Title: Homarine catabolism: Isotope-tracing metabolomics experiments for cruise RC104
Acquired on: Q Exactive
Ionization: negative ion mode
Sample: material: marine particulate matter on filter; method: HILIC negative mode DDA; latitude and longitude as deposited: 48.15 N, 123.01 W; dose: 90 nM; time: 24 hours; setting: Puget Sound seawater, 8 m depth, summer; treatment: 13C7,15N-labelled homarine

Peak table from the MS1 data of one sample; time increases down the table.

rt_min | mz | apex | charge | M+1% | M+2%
4.01 | 61.0360 | 5.9e4 | - | - | -
4.01 | 61.0141 | 4.2e4 | - | - | -
4.01 | 61.9864 | 4.1e4 | - | - | -
4.01 | 167.9307 | 4.0e4 | - | - | -
4.01 | 61.0255 | 3.0e4 | - | - | -
4.01 | 281.2481 | 2.3e4 | - | - | -
4.01 | 125.8988 | 2.1e4 | - | - | -
4.01 | 123.6459 | 1.2e4 | - | - | -
4.04 | 145.0508 | 7.0e4 | - | - | -
4.04 | 120.0554 | 6.3e4 | - | - | -
4.04 | 121.0507 | 4.6e4 | - | - | -
4.04 | 147.0665 | 4.4e4 | - | - | -
4.04 | 138.0661 | 3.5e4 | - | - | -
4.04 | 110.0347 | 3.5e4 | - | - | -
4.04 | 124.0004 | 3.4e4 | - | - | -
4.04 | 131.0350 | 3.4e4 | - | - | -
4.04 | 118.0398 | 3.4e4 | - | - | -
4.04 | 61.0028 | 2.4e4 | - | - | -
4.04 | 250.0363 | 1.7e4 | - | - | -
4.04 | 212.3620 | 1.6e4 | - | - | -
4.06 | 92.0241 | 7.5e4 | - | - | -
4.06 | 212.1309 | 6.4e4 | - | - | -
4.06 | 82.0285 | 6.3e4 | - | - | -
4.06 | 105.0445 | 5.2e4 | - | - | -
4.06 | 134.0348 | 4.3e4 | - | - | -
4.06 | 111.0551 | 4.2e4 | - | - | -
4.06 | 124.0504 | 3.8e4 | - | - | -
4.06 | 122.0347 | 3.8e4 | - | - | -
4.06 | 68.0129 | 3.5e4 | - | - | -
4.06 | 150.0662 | 3.3e4 | - | - | -
4.06 | 95.0238 | 3.1e4 | - | - | -
4.06 | 98.0234 | 3.0e4 | - | - | -
4.06 | 114.0184 | 2.7e4 | - | - | -
4.06 | 125.0344 | 2.2e4 | - | - | -
4.06 | 103.0388 | 2.1e4 | - | - | -
4.06 | 227.0573 | 1.4e4 | - | - | -
4.08 | 63.9994 | 4.3e4 | - | - | -
4.08 | 61.1154 | 2.8e4 | - | - | -
4.08 | 188.0918 | 2.2e4 | - | - | -
4.08 | 211.7863 | 2.1e4 | - | - | -
4.08 | 195.9524 | 1.2e4 | - | - | -
4.10 | 155.0009 | 6.0e4 | - | - | -
4.10 | 228.0694 | 2.3e4 | - | - | -
4.10 | 112.9843 | 2.2e4 | - | - | -
4.10 | 258.1455 | 1.9e4 | - | - | -
4.10 | 169.9278 | 1.3e4 | - | - | -
4.12 | 134.8638 | 1.4e4 | - | - | -
4.14 | 216.0759 | 1.4e4 | - | - | -
4.16 | 149.0597 | 1.6e4 | - | - | -
4.16 | 123.6261 | 1.4e4 | - | - | -
4.18 | 212.2361 | 5.4e4 | - | - | -
4.18 | 82.0478 | 2.4e4 | - | - | -
4.18 | 125.8982 | 2.0e4 | - | - | -
4.18 | 157.0107 | 1.8e4 | - | - | -
4.18 | 212.0362 | 1.3e4 | - | - | -
4.21 | 171.0667 | 2.0e4 | - | - | -
4.21 | 310.8773 | 2.0e4 | - | - | -
4.21 | 154.9463 | 1.9e4 | - | - | -
4.21 | 144.0557 | 1.7e4 | - | - | -
4.21 | 135.0347 | 1.4e4 | - | - | -
4.21 | 105.9881 | 1.2e4 | - | - | -
4.23 | 211.2790 | 7.6e4 | - | - | -
4.23 | 87.0074 | 7.4e4 | - | - | -
4.23 | 212.3613 | 1.5e4 | - | - | -
4.23 | 77.9683 | 1.5e4 | - | - | -
4.23 | 158.9553 | 1.4e4 | - | - | -
4.23 | 355.1871 | 1.3e4 | - | - | -
4.25 | 170.9959 | 1.6e4 | - | - | -
4.25 | 297.1526 | 1.2e4 | - | - | -
4.27 | 156.9421 | 1.8e4 | - | - | -
4.27 | 145.9825 | 1.3e4 | - | - | -
4.29 | 152.0376 | 5.6e4 | - | - | -
4.29 | 95.9844 | 1.6e4 | - | - | -
4.29 | 182.9304 | 1.5e4 | - | - | -
4.31 | 180.9572 | 2.1e4 | - | - | -
4.33 | 105.0445 | 4.9e4 | - | - | -
4.33 | 162.0662 | 1.9e4 | - | - | -
4.33 | 96.9343 | 1.4e4 | - | - | -
4.36 | 236.1244 | 1.8e4 | - | - | -
4.36 | 146.0712 | 1.8e4 | - | - | -
4.36 | 95.0125 | 1.6e4 | - | - | -
4.36 | 113.0344 | 1.3e4 | - | - | -
4.38 | 138.9403 | 1.8e4 | - | - | -
4.38 | 115.0056 | 1.2e4 | - | - | -
4.42 | 92.0240 | 8.2e4 | - | - | -
4.42 | 65.0132 | 7.4e4 | - | - | -
4.42 | 212.1309 | 4.3e4 | - | - | -
4.42 | 133.0507 | 4.3e4 | - | - | -
4.42 | 110.0347 | 3.8e4 | - | - | -
4.42 | 65.9972 | 3.8e4 | - | - | -
4.42 | 97.0394 | 3.6e4 | - | - | -
4.42 | 122.0347 | 3.3e4 | - | - | -
4.42 | 186.0776 | 3.1e4 | - | - | -
4.42 | 108.0554 | 2.3e4 | - | - | -
4.42 | 96.9104 | 1.3e4 | - | - | -
4.42 | 132.0191 | 1.2e4 | - | - | -
4.42 | 116.0241 | 1.2e4 | - | - | -
4.47 | 61.1150 | 8.1e4 | - | - | -
4.47 | 212.0186 | 3.6e4 | - | - | -
4.47 | 108.0190 | 1.6e4 | - | - | -
